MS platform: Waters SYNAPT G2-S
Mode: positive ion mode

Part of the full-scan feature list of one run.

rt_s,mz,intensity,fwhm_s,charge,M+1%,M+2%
521,590.847,1.5e3,13,-,-,-
521,614.837,1.4e3,23,-,-,-
521,452.740,1.3e3,10,-,-,-
521,474.754,1.3e3,37,-,-,-
521,661.411,1.2e3,16,-,-,-
521,915.702,1.2e3,5,-,-,-
521,560.329,1.1e3,25,-,-,-
521,170.097,1.1e3,249,-,-,-
521,108.518,1.1e3,108,-,-,-
522,573.907,1.5e3,26,-,-,-
522,728.589,1.4e3,5,-,-,-
522,780.550,1.4e3,6,-,-,-
522,579.318,1.2e3,20,-,-,-
522,552.395,1.1e3,10,-,-,-
523,557.303,1.6e3,6,-,-,-
523,535.334,1.5e3,26,-,-,-
523,587.449,1.4e3,12,-,-,-
523,623.343,1.3e3,9,-,-,-
523,496.766,1.3e3,8,-,-,-
523,579.356,1.2e3,9,-,-,-
523,527.286,1.2e3,41,-,-,-
523,364.971,9.3e2,7,-,-,-
525,554.463,2.8e3,25,-,-,-
525,449.761,1.6e3,43,-,-,-
525,587.869,1.5e3,31,-,-,-
525,508.009,1.1e3,26,-,-,-
526,383.313,2.7e3,4,-,-,-
526,693.340,1.6e3,12,-,-,-
526,855.478,1.5e3,24,-,-,-
526,847.500,1.3e3,7,-,-,-
527,831.488,2.0e3,16,-,-,-
528,655.382,2.1e3,32,-,-,-
528,611.356,1.9e3,24,-,-,-
528,803.474,1.6e3,9,-,-,-
530,787.461,2.1e3,20,-,-,-
532,532.439,2.7e3,6,-,-,-
532,701.430,2.0e3,24,-,-,-
532,555.368,1.8e3,8,-,-,-
532,543.423,1.5e3,4,-,-,-
533,515.388,3.2e3,4,-,-,-
534,343.004,1.8e3,45,-,-,-
535,573.896,3.2e3,5,-,-,-
535,139.988,2.0e3,8,-,-,-
537,521.328,3.2e3,46,-,-,-
537,595.874,1.9e3,7,-,-,-
538,763.517,2.6e3,4,-,-,-
539,474.251,3.1e3,35,-,-,-
539,510.344,2.4e3,7,-,-,-
539,751.524,2.1e3,6,-,-,-
539,614.835,1.9e3,8,-,-,-
539,553.806,1.6e3,6,-,-,-
540,577.375,2.4e3,4,-,-,-
540,535.334,2.2e3,15,-,-,-
540,733.544,2.1e3,24,-,-,-
540,728.587,2.0e3,8,-,-,-
541,899.503,2.6e3,17,-,-,-
541,565.855,2.4e3,32,-,-,-
541,485.251,2.3e3,19,-,-,-
541,560.327,1.8e3,7,-,-,-
542,636.348,2.6e3,26,-,-,-
542,898.603,2.2e3,8,-,-,-
542,639.054,2.1e3,7,-,-,-
542,692.472,2.0e3,9,-,-,-
542,631.391,1.8e3,10,-,-,-
543,866.532,2.2e3,8,-,-,-
543,719.525,2.0e3,7,-,-,-
543,618.333,1.8e3,11,-,-,-
544,1068.645,3.3e3,18,1,76,-
544,74.097,2.5e3,5,-,-,-
544,1073.602,2.5e3,11,-,-,-
544,271.091,2.3e3,5,-,-,-
544,524.808,2.1e3,10,-,-,-
544,581.837,2.1e3,13,-,-,-
545,543.842,2.4e3,37,-,-,-
545,767.424,2.2e3,13,-,-,-
545,526.431,2.0e3,13,-,-,-
546,617.384,3.0e3,25,-,-,-
546,1004.796,2.9e3,7,-,-,-
546,998.610,2.7e3,26,-,-,-
546,1090.614,2.6e3,22,-,-,-
546,1009.747,2.6e3,8,-,-,-
546,606.332,2.6e3,19,-,-,-
546,954.584,2.5e3,38,-,-,-
546,568.834,2.3e3,13,-,-,-
546,699.409,2.3e3,30,-,-,-
546,1042.637,2.3e3,8,-,-,-
546,458.352,2.2e3,15,-,-,-
547,494.288,2.9e3,28,-,-,-
547,556.282,2.5e3,6,-,-,-
547,959.538,2.5e3,15,-,-,-
547,650.356,2.5e3,35,-,-,-
547,452.238,2.4e3,46,-,-,-
547,666.364,2.4e3,11,-,-,-
547,116.053,2.4e3,28,-,-,-
547,604.448,2.3e3,13,-,-,-
547,943.530,2.3e3,12,-,-,-
549,693.342,3.1e3,16,-,-,-
549,429.319,2.5e3,14,-,-,-
549,562.305,2.4e3,13,-,-,-
549,540.290,2.3e3,19,-,-,-
